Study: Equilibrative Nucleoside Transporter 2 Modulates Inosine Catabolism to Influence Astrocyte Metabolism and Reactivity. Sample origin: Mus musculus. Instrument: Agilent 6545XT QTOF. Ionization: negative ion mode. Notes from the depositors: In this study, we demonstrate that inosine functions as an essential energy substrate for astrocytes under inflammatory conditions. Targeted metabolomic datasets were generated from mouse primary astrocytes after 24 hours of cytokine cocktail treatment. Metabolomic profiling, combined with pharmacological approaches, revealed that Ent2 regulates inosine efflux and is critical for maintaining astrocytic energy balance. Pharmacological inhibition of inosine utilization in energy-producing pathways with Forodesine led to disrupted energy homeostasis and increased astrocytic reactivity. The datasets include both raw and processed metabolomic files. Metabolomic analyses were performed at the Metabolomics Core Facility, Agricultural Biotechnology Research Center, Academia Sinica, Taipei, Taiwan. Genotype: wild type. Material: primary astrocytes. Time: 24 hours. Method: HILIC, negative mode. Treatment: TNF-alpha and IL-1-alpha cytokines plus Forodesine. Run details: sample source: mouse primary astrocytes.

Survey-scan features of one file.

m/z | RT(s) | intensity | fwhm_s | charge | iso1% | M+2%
1177.7 | 205 | 3.4e2 | 10 | - | - | -
646.9 | 206 | 5.4e4 | 19 | - | - | -
1011.8 | 206 | 3.6e2 | 5 | - | - | -
59.0 | 206 | 1.8e5 | 27 | - | - | -
650.9 | 206 | 1.8e3 | 20 | 1 | 15 | -
941.8 | 208 | 1.3e3 | 17 | - | - | -
991.8 | 208 | 3.9e2 | 12 | - | - | -
60.0 | 209 | 2.3e3 | 28 | - | - | -
648.9 | 209 | 1.7e4 | 19 | - | - | -
846.8 | 209 | 1.5e3 | 18 | - | - | -
1010.8 | 209 | 3.8e2 | 16 | - | - | -
354.9 | 210 | 1.5e4 | 20 | - | - | -
746.8 | 210 | 1.5e4 | 18 | - | - | -
356.9 | 210 | 7.5e2 | 20 | - | - | -
744.9 | 211 | 3.6e4 | 18 | - | - | -
1040.8 | 211 | 2.4e3 | 16 | - | - | -
61.0 | 211 | 6.1e2 | 28 | - | - | -
1255.7 | 211 | 4.1e2 | 12 | 1 | 75 | -
647.9 | 211 | 3.9e3 | 19 | - | - | -
843.8 | 211 | 2.0e3 | 18 | - | - | -
1235.7 | 211 | 5.5e2 | 13 | - | - | -
450.9 | 212 | 1.0e5 | 19 | 1 | 5 | 19
255.0 | 212 | 2.8e4 | 21 | - | - | -
748.8 | 212 | 1.9e3 | 19 | - | - | -
1137.8 | 212 | 7.9e2 | 13 | - | - | -
157.0 | 212 | 4.0e5 | 22 | - | - | -
352.9 | 212 | 1.1e5 | 20 | - | - | -
159.0 | 212 | 1.7e4 | 22 | 1 | 4 | -
745.9 | 212 | 3.1e3 | 19 | - | - | -
1088.8 | 212 | 4.3e2 | 14 | - | - | -
844.8 | 213 | 8.8e3 | 17 | - | - | -
454.9 | 213 | 1.3e3 | 20 | - | - | -
1237.7 | 213 | 4.5e2 | 14 | 1 | 73 | -
940.8 | 214 | 7.4e3 | 16 | - | - | -
453.9 | 214 | 1.4e3 | 20 | - | - | -
1139.8 | 214 | 3.7e2 | 14 | 1 | 93 | -
548.9 | 214 | 4.7e4 | 20 | 1 | 7 | 26
842.8 | 214 | 1.8e4 | 17 | - | - | -
1038.8 | 214 | 3.1e3 | 16 | 1 | 36 | -
256.0 | 214 | 1.3e3 | 21 | - | - | -
845.8 | 214 | 1.2e3 | 17 | - | - | -
353.9 | 215 | 4.8e3 | 20 | - | - | -
942.8 | 215 | 4.6e3 | 16 | 1 | 16 | 22
1236.7 | 215 | 1.0e3 | 15 | - | - | -
1042.8 | 215 | 7.3e2 | 16 | - | - | -
1334.7 | 215 | 5.4e2 | 13 | - | - | -
1089.8 | 215 | 3.9e2 | 10 | - | - | -
257.0 | 215 | 2.8e3 | 21 | - | - | -
1136.8 | 215 | 1.1e3 | 15 | - | - | -
1234.7 | 215 | 6.9e2 | 14 | - | - | -
1138.8 | 216 | 1.0e3 | 15 | - | - | -
1041.8 | 216 | 6.0e2 | 17 | - | - | -
1186.7 | 216 | 4.4e2 | 12 | 1 | 91 | -
158.0 | 216 | 9.9e3 | 22 | - | - | -
552.9 | 216 | 1.1e3 | 20 | - | - | -
630.9 | 218 | 1.0e4 | 2 | - | - | -
728.9 | 218 | 7.2e3 | 2 | 1 | 11 | -
826.9 | 218 | 4.3e3 | 2 | - | - | -
730.9 | 218 | 2.6e3 | 2 | - | - | -
828.9 | 218 | 1.7e3 | 2 | - | - | -
434.9 | 219 | 3.1e4 | 2 | 1 | 4 | 13
337.0 | 219 | 2.8e4 | 2 | 1 | 4 | 8
239.0 | 219 | 1.7e4 | 2 | - | - | -
532.9 | 219 | 1.2e4 | 2 | 1 | 8 | 22
241.0 | 219 | 8.7e2 | 2 | - | - | -
321.0 | 219 | 4.2e4 | 2 | 1 | 4 | 4
419.0 | 219 | 3.4e4 | 2 | - | - | -
599.0 | 219 | 1.1e4 | 1 | - | - | -
516.9 | 219 | 1.1e4 | 2 | - | - | -
614.9 | 219 | 7.6e3 | 1 | - | - | -
778.9 | 219 | 5.2e3 | 1 | - | - | -
421.0 | 219 | 2.6e3 | 2 | - | - | -
279.0 | 219 | 7.9e2 | 2 | - | - | -
403.0 | 220 | 5.7e4 | 2 | 1 | 5 | 4
583.0 | 220 | 1.8e4 | 2 | 1 | 9 | 10
501.0 | 220 | 1.4e4 | 2 | 1 | 8 | 9
681.0 | 220 | 1.0e4 | 2 | - | - | -
763.0 | 220 | 7.9e3 | 2 | - | - | -
99.0 | 220 | 1.3e3 | 3 | - | - | -
361.0 | 220 | 1.2e3 | 2 | - | - | -
88.0 | 220 | 1.2e3 | 4 | - | - | -
1024.9 | 220 | 7.0e2 | 3 | - | - | -
966.8 | 220 | 5.8e2 | 2 | - | - | -
212.1 | 220 | 4.0e2 | 2 | - | - | -
485.0 | 220 | 3.1e4 | 3 | 1 | 8 | 5
665.0 | 220 | 2.0e4 | 2 | 1 | 10 | 9
747.0 | 220 | 1.4e4 | 2 | 1 | 12 | 10
829.0 | 220 | 5.9e3 | 3 | 1 | 15 | 12
263.0 | 220 | 1.7e3 | 5 | - | - | -
926.9 | 220 | 1.6e3 | 3 | - | - | -
770.9 | 220 | 1.4e3 | 6 | - | - | -
852.9 | 220 | 1.0e3 | 5 | - | - | -
1009.0 | 220 | 8.8e2 | 2 | - | - | -
950.9 | 220 | 8.2e2 | 2 | - | - | -
868.9 | 220 | 7.0e2 | 3 | - | - | -
97.0 | 220 | 6.1e2 | 7 | - | - | -
1091.0 | 220 | 5.2e2 | 2 | - | - | -
1032.9 | 220 | 4.1e2 | 3 | - | - | -
141.0 | 221 | 8.4e5 | 6 | 1 | 3 | -
223.0 | 221 | 8.9e4 | 5 | 1 | 3 | 1
